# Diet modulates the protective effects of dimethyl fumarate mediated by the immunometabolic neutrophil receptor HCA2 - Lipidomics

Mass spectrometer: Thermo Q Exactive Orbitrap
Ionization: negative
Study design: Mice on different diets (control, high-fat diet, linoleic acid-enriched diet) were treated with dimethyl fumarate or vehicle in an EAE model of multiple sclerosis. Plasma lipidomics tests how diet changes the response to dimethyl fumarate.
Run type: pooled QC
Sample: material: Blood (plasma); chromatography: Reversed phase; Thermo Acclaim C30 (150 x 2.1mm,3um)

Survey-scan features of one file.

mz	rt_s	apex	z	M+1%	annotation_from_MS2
1529.847	72	6.2e5	-	-
1441.795	72	6.1e5	1	61
1485.822	72	6.0e5	-	-
1397.770	72	6.0e5	1	57
1353.744	72	4.3e5	-	-
1309.719	72	4.0e5	-	-
510.880	74	4.0e5	-	-
556.724	76	7.0e5	-	-
482.791	76	6.8e5	-	-
550.778	76	6.0e5	-	-
472.762	76	5.9e5	-	-
566.752	76	5.6e5	-	-
500.851	76	5.6e5	-	-
560.807	76	5.4e5	-	-
490.823	76	5.2e5	-	-
558.810	76	5.1e5	-	-
624.711	76	5.1e5	-	-
498.765	76	5.0e5	-	-
568.839	76	4.8e5	-	-
492.820	76	4.7e5	-	-
530.721	76	4.7e5	-	-
576.781	76	4.6e5	-	-
480.794	76	4.3e5	-	-
618.765	76	4.1e5	-	-
462.734	76	4.1e5	-	-
590.676	76	4.0e5	-	-
506.797	76	3.9e5	-	-
269.088	77	4.5e5	-	-
351.012	82	4.3e6	-	-
335.047	82	3.3e6	-	-
357.029	82	2.8e6	-	-
418.999	82	1.2e6	-	-
373.002	82	9.6e5	-	-
351.021	82	9.1e5	-	-
329.030	85	1.2e7	1	10
313.065	85	5.5e6	-	-
674.032	85	9.9e5	1	32
313.052	85	7.8e5	-	-
366.985	85	7.5e5	-	-
658.067	85	7.2e5	-	-
643.104	85	6.5e5	-	-
659.070	85	6.3e5	-	-
422.962	85	4.3e5	-	-
514.284	88	6.8e6	1	32
621.121	88	6.9e5	-	-
343.994	90	4.7e7	1	11
291.083	90	2.4e7	1	12
300.004	90	3.4e6	1	9
341.999	90	2.8e6	1	16
315.041	90	2.5e6	1	11
273.072	90	1.1e6	-	-
665.086	90	6.1e5	-	-
688.997	90	5.6e5	-	-
283.155	90	5.5e5	-	-	C15H23O5-
347.002	90	5.0e5	-	-	C8H12O13P-
605.156	90	4.8e5	-	-
407.280	93	6.1e5	-	-
498.289	95	1.2e6	-	-
329.233	95	6.4e5	-	-
365.023	97	9.0e5	-	-
329.046	98	2.8e6	1	9
267.160	100	5.8e5	-	-	C15H23O4-
484.267	108	6.7e5	1	22	LPC 12:0, C20H42NO7P [M+HCOO]-
710.978	115	7.1e5	1	39
265.147	118	3.1e6	1	12
297.152	121	4.9e5	-	-
309.174	132	5.5e5	1	13
311.168	137	1.5e6	1	19
619.288	137	8.5e5	1	32	LPI 20:4, C29H49O12P [M-H]-
562.314	137	7.3e5	1	30	LPC 18:3, C26H48NO7P [M+HCOO]-
512.299	138	2.0e6	1	25	LPC 14:0, C22H46NO7P [M+HCOO]-
353.200	143	4.9e5	1	17
612.330	148	4.6e6	1	38	LPC 22:6, C30H50NO7P [M+HCOO]-
538.314	148	3.3e6	1	32
552.309	148	3.0e6	1	35	C29H47NO7P-
478.293	148	1.1e6	1	26	C23H45NO7P-
588.330	153	2.4e7	1	31	LPC 20:4, C28H50NO7P [M+HCOO]-
582.283	153	1.2e6	1	36
303.232	153	1.0e6	1	22
656.317	153	9.1e5	1	26
293.179	153	9.0e5	-	-
1131.661	153	8.0e5	1	87
528.308	156	1.3e7	1	31	C27H47NO7P-
1107.661	156	2.6e6	1	69
1175.648	156	7.8e5	1	74
564.330	158	6.7e7	1	30	C26H50NO7P [M+HCOO]-
558.283	158	3.3e6	1	27
279.232	158	2.3e6	1	19
325.183	158	1.5e6	1	22
500.278	158	9.5e5	1	24
1626.990	158	7.1e5	1	76
700.305	158	7.1e5	-	-
863.327	158	6.6e5	1	52
578.345	158	4.8e5	1	33
1694.980	158	4.7e5	1	50
1450.645	158	4.1e5	1	65
504.309	160	3.0e7	1	29	C25H47NO7P-
1083.661	160	5.1e6	1	66
632.317	160	2.1e6	1	38
1151.648	160	1.8e6	1	54
1602.989	160	9.6e5	1	90
526.314	160	8.2e5	1	33
1219.633	160	7.7e5	1	86
1382.658	160	6.7e5	1	64
1670.977	160	5.4e5	1	98
1287.622	160	4.9e5	1	39
554.300	160	4.9e5	1	46
564.375	160	4.7e5	-	-
534.283	163	2.3e6	1	30
476.277	164	8.8e5	1	30	LPE 18:2, C23H44NO7P [M-H]-
590.346	176	2.9e6	1	32	LPC 20:3, C28H52NO7P [M+HCOO]-
530.325	176	1.8e6	1	31
614.346	176	1.6e6	1	34	LPC 22:5, C30H52NO7P [M+HCOO]-
554.325	176	1.0e6	1	33	C29H49NO7P-
339.199	178	1.2e6	1	19
606.038	183	7.0e5	1	37
608.317	186	2.5e6	1	31
1171.637	186	1.4e6	1	58
1334.657	186	6.9e5	1	69
1025.634	186	4.4e5	-	-
1624.994	186	4.2e5	1	120
1239.623	186	4.1e5	1	74
1085.677	186	4.0e5	1	54
540.330	188	9.9e7	1	28
480.309	188	3.3e7	1	26
1035.662	188	1.1e7	1	57
1103.649	188	2.7e6	1	58
1530.992	188	2.4e6	1	91
1598.979	188	1.5e6	1	81
255.233	188	1.4e6	1	21
1557.008	188	9.4e5	1	78
554.345	188	9.3e5	1	25
1666.968	188	8.2e5	1	74
676.305	188	7.8e5	1	27
530.301	188	6.8e5	1	21
839.327	188	6.7e5	1	42
1061.678	191	2.7e6	1	62
1129.665	191	7.6e5	1	53
1068.721	193	1.9e6	1	52
452.277	193	1.3e6	1	25	LPE 16:0, C21H44NO7P [M-H]-
1136.708	193	6.1e5	1	43
573.390	196	2.5e7	1	28
513.368	196	1.4e7	1	26
510.283	196	3.7e6	1	22
572.383	196	1.7e6	-	-
288.292	196	1.1e6	1	21
1101.781	196	8.5e5	1	59
512.362	196	8.0e5	-	-
566.346	198	3.6e7	1	30
506.324	198	1.8e7	1	29
1094.738	198	2.0e6	1	62
1087.694	198	1.9e6	1	51
634.334	198	1.3e6	1	32
281.248	198	1.3e6	1	23
641.378	198	9.5e5	1	32
1162.725	198	7.7e5	1	68
1155.681	198	6.7e5	1	53
1230.711	198	4.8e5	1	58
702.321	198	4.4e5	1	32
485.337	200	2.9e6	1	25
543.343	202	7.5e6	1	28
473.282	202	7.9e5	1	36
536.299	205	1.6e6	1	30
489.260	205	1.2e6	1	32
478.293	205	6.2e5	1	30	LPE 18:1, C23H46NO7P [M-H]-
592.362	209	5.1e5	1	33	LPC 20:2, C28H54NO7P [M+HCOO]-
655.423	212	4.2e5	1	44
466.331	216	4.6e5	1	23	C23H49NO6P-
526.352	216	3.9e5	1	30
554.347	218	9.0e5	1	30
494.326	218	4.0e5	1	25	C24H49NO7P-
660.169	222	1.1e6	1	42
602.164	222	4.7e5	1	40
570.173	225	6.6e5	1	37
670.030	226	7.2e5	1	51
557.109	226	6.7e5	1	37
485.069	226	6.3e5	1	23
680.058	226	5.7e5	1	54
704.337	239	1.7e6	1	31
772.325	239	7.6e5	-	-
1363.674	239	7.1e5	1	79
568.362	241	6.9e7	1	30
508.340	241	4.1e7	1	29
1091.725	241	7.8e6	1	61
1159.713	241	3.9e6	1	59
636.349	241	3.8e6	1	31
283.264	241	3.2e6	1	20
1227.699	241	2.5e6	1	66
1615.086	241	1.8e6	1	87
1683.076	241	1.5e6	1	95
1295.686	241	1.3e6	1	72
1751.062	241	1.1e6	1	88
1819.050	241	7.4e5	1	89
558.333	241	5.9e5	1	30
582.378	241	5.7e5	1	39
2274.416	241	4.7e5	1	118
1081.697	241	4.6e5	1	45
867.359	241	4.3e5	1	44
1149.684	241	4.3e5	1	45
2206.431	241	4.2e5	1	150
